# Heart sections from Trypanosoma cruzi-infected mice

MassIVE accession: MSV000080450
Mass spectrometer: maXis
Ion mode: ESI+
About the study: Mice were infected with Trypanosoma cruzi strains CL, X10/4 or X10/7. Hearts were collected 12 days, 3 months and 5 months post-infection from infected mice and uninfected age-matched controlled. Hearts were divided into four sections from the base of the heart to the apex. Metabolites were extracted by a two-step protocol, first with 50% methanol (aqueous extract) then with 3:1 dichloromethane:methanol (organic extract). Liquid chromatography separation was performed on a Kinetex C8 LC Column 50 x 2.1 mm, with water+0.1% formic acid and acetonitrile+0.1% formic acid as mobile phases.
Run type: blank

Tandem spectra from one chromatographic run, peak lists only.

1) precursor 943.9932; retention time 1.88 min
943.997;100 904.733;10 781.583;8 714.901;12 638.822;15 586.233;21 558.206;13 510.229;10 452.970;7 430.674;13 403.827;8 361.822;11 247.941;17.

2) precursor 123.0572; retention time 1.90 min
123.056;100 105.052;7 96.048;28 80.082;4 80.052;66 78.034;5.

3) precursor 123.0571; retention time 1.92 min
123.057;98 96.045;9 80.052;100 78.035;17.

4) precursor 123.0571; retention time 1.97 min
123.057;100 96.049;22 81.071;7 80.053;63 78.036;12.

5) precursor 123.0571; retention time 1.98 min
123.055;100 106.031;14 96.047;26 80.052;96 78.038;17.

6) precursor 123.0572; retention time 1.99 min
123.057;82 106.030;6 96.048;24 83.049;4 81.050;5 80.051;100.

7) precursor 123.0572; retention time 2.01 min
123.056;100 106.031;7 105.045;6 96.045;13 80.052;41.

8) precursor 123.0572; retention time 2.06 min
123.057;100 96.047;27 81.054;5 80.051;58 78.034;9.

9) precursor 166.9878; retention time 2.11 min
162.015;10 157.006;7 154.963;8 151.008;6 149.060;10 139.022;9 124.091;12 120.052;13 109.070;7 104.979;13 102.973;24 91.056;13 84.962;100.

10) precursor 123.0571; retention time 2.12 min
123.057;100 96.048;16 95.049;6 84.962;7 80.052;69 78.033;18.

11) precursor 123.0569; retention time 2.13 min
123.057;100 96.047;26 80.052;91.

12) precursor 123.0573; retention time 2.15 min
123.058;100 96.045;20 80.051;78 78.034;5.

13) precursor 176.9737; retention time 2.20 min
165.010;5 154.941;7 153.968;7 150.014;6 146.965;5 136.958;5 136.934;8 125.963;5 125.023;6 125.000;8 119.049;20 117.935;4 115.004;7 113.965;8 104.014;9 95.008;9 91.056;100 90.971;7 90.949;11 84.967;9 80.038;6.

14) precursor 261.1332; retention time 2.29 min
261.131;100 252.126;16 245.164;9 227.082;14 209.074;9 200.107;19 188.112;9 187.022;14 184.069;6 184.039;13 178.961;10 175.079;8 171.024;16 170.063;17 167.092;11 165.997;12 159.037;12 157.068;12 150.893;5 143.055;19 123.047;12 112.112;11 102.055;18 95.089;16 94.067;12 86.100;19.

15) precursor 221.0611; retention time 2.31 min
221.059;32 218.869;13 186.091;38 185.086;29 177.880;11 172.951;12 170.072;11 163.077;21 161.053;10 149.989;11 145.069;13 144.062;12 143.060;10 135.048;5 116.061;14 110.062;16 108.069;100 107.062;21 107.046;10 105.046;11 105.003;10 101.061;9 98.030;15 96.996;12 95.084;18 95.049;10 91.055;10 84.964;20 80.055;16 77.041;13.

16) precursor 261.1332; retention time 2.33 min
261.133;100 233.079;12 221.044;14 219.037;10 207.946;16 196.951;15 183.101;17 169.092;16 169.045;16 157.019;11 149.100;17 137.093;11 124.089;18 119.949;15 113.034;21 111.082;16 107.085;16 107.051;13 105.071;12 103.055;17 93.033;12 81.072;21 74.974;11.

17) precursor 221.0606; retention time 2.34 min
221.061;16 212.942;9 205.041;27 187.098;13 186.073;16 185.076;23 176.143;18 170.077;10 149.097;7 131.086;10 123.070;8 119.088;47 117.072;14 113.059;13 108.068;100 107.065;13 106.079;22 105.048;28 97.013;16 91.056;15 85.063;13 84.084;29 81.072;13.

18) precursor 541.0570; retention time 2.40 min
272.037;7 271.032;48 184.074;5 157.013;8 156.013;85 120.058;9 116.029;18 110.061;21 109.050;4 108.046;94 93.054;12 92.051;100 80.051;5.

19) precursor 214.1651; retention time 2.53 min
212.027;14 173.139;10 154.075;6 117.073;18 116.972;9 113.033;15 97.031;10 95.053;13 95.018;40 94.038;10 92.052;14 84.960;9 81.003;25 79.055;18 79.023;100.

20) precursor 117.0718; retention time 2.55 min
117.071;73 115.056;100 95.944;16 92.950;13 91.056;42.

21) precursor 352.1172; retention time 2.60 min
352.120;100 350.190;9 350.102;8 337.166;5 334.110;10 332.221;6 293.234;6 284.101;10 229.005;6 227.101;6 225.127;5 212.069;12 201.090;5 197.047;6 195.152;6 192.084;7 172.093;5 171.031;6 159.083;13 155.025;9 148.094;9 142.144;5 140.028;6 133.062;7 130.074;6 128.066;7 125.098;8 121.043;6 115.059;6 105.072;13 95.048;7 94.069;6 91.056;14 84.044;6 81.071;6 79.054;7.

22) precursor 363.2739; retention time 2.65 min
307.147;7 291.158;5 267.153;5 252.145;8 234.139;6 233.147;5 173.013;12 172.993;12 172.015;26 171.067;6 171.014;100 156.999;28 156.075;11 155.020;48 153.007;19 138.986;8 138.007;5 137.008;20 133.032;7 125.102;5 123.013;6 122.992;6 121.090;6 120.085;6 118.999;5 117.073;6 117.051;7 109.062;7 104.985;16 104.110;6 103.057;6 99.086;5 93.039;9 91.057;7 81.073;6 79.056;11.

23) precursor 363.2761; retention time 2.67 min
363.272;8 345.305;6 344.150;6 327.145;5 309.113;5 253.113;6 242.881;6 235.067;6 231.078;5 199.040;5 190.087;5 183.039;5 182.003;7 181.959;5 181.123;5 178.079;5 173.012;11 172.016;10 171.015;100 157.005;15 156.096;5 156.024;11 155.019;38 153.006;19 142.069;5 138.992;5 121.012;14 110.071;5 109.064;6 97.066;5 95.019;5 93.075;5 93.036;10 81.071;6 77.006;5 75.028;10.

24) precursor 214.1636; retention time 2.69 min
205.041;5 202.080;5 191.147;13 160.976;7 149.101;7 141.108;9 141.000;6 131.057;6 121.032;7 117.076;8 116.061;7 113.028;4 111.068;4 111.047;6 110.916;4 105.048;5 99.067;5 97.032;10 95.016;19 93.038;8 90.904;4 85.048;5 83.008;7 81.073;5 79.022;100 78.007;6 77.048;5 77.007;18.

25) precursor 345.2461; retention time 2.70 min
299.167;14 298.111;56 286.109;23 269.096;15 268.102;68 240.229;25 227.098;20 212.105;48 184.110;15 180.090;12 172.015;13 171.016;100 160.997;11 157.071;11 157.001;18 156.022;16 155.127;13 155.020;59 153.002;20 147.120;15 139.117;12 138.988;14 137.096;11 137.010;43 123.080;12 119.004;18 117.038;49 109.103;13 109.069;11 107.054;18 99.028;11 96.092;12 95.054;13 93.038;14 79.023;64 75.029;40.

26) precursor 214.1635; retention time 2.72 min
214.167;16 209.155;4 191.142;5 184.949;4 173.139;5 169.066;4 149.039;5 147.084;4 131.089;5 129.050;5 117.076;7 113.028;4 103.056;5 102.039;5 98.097;5 95.083;4 95.050;5 95.018;7 93.068;4 93.039;8 80.988;5 80.029;6 79.022;100 77.083;5 77.040;6 77.007;15 75.027;15.

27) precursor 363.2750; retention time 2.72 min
268.100;4 251.151;6 172.999;9 172.016;19 171.015;100 157.000;9 156.018;5 155.022;30 153.006;37 139.027;13 138.988;13 137.010;34 123.082;7 121.017;11 98.083;4 91.057;4 75.025;4.

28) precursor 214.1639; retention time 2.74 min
191.148;7 155.127;6 131.052;4 117.075;13 109.107;7 105.038;4 97.033;7 95.018;17 79.022;100 77.044;9 77.007;13 75.029;8.

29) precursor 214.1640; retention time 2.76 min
191.149;9 167.057;4 135.088;9 131.089;6 117.076;10 115.058;12 113.080;9 107.054;4 103.063;4 97.033;7 95.017;15 93.071;4 93.039;15 84.086;4 79.055;6 79.023;100 77.042;20 77.010;15 75.029;15.

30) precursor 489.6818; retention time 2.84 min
489.679;7 388.111;8 352.110;4 342.120;23 335.104;10 334.098;82 333.118;8 328.102;10 319.103;6 316.088;43 314.088;9 298.078;10 288.092;4 286.107;11 286.080;6 269.103;22 268.099;100 213.115;6 212.108;33 185.120;5 184.113;24.

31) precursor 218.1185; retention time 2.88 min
212.107;100 196.126;16 190.086;5 188.106;12 184.116;42 162.095;17 161.122;14 151.117;13 147.076;11 139.027;9 133.054;11 121.017;13 117.075;11 103.011;18 85.066;13 84.964;7 79.023;12.

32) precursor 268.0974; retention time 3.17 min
268.099;68 218.165;11 213.835;4 213.105;21 212.109;100 210.190;12 185.117;15 184.112;95 181.104;13 173.153;12 172.954;6 171.118;9 152.061;10 150.032;14 128.860;4 104.111;13 98.986;6 83.087;13 81.074;7.

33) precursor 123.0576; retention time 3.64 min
123.056;100 98.939;7 80.935;24 80.050;45 78.037;9.

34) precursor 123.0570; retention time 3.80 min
123.057;72 106.028;5 96.049;11 80.051;100 78.035;22.

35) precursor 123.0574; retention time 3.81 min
123.056;100 107.071;9 96.046;37 80.051;96 78.034;10.

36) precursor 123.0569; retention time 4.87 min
123.057;100 95.063;6 80.052;67 78.037;8.

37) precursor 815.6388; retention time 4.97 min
185.079;8 184.076;100 125.002;18 86.099;20.

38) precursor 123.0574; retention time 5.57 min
123.057;97 108.066;12 83.063;12 80.051;100 78.033;11.

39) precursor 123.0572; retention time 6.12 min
123.057;52 108.069;12 106.031;4 105.045;8 96.036;12 80.051;100.

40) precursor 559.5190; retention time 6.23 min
559.519;100 557.961;4 515.324;4 513.335;2 304.253;6 303.062;4 255.128;5 248.019;4 243.052;5 225.066;6 212.236;6 184.077;4 151.098;8 147.126;8 146.062;6 143.087;6 125.108;6 107.087;7 105.987;5 99.116;5 91.056;7 88.041;5 87.049;9 86.100;7.
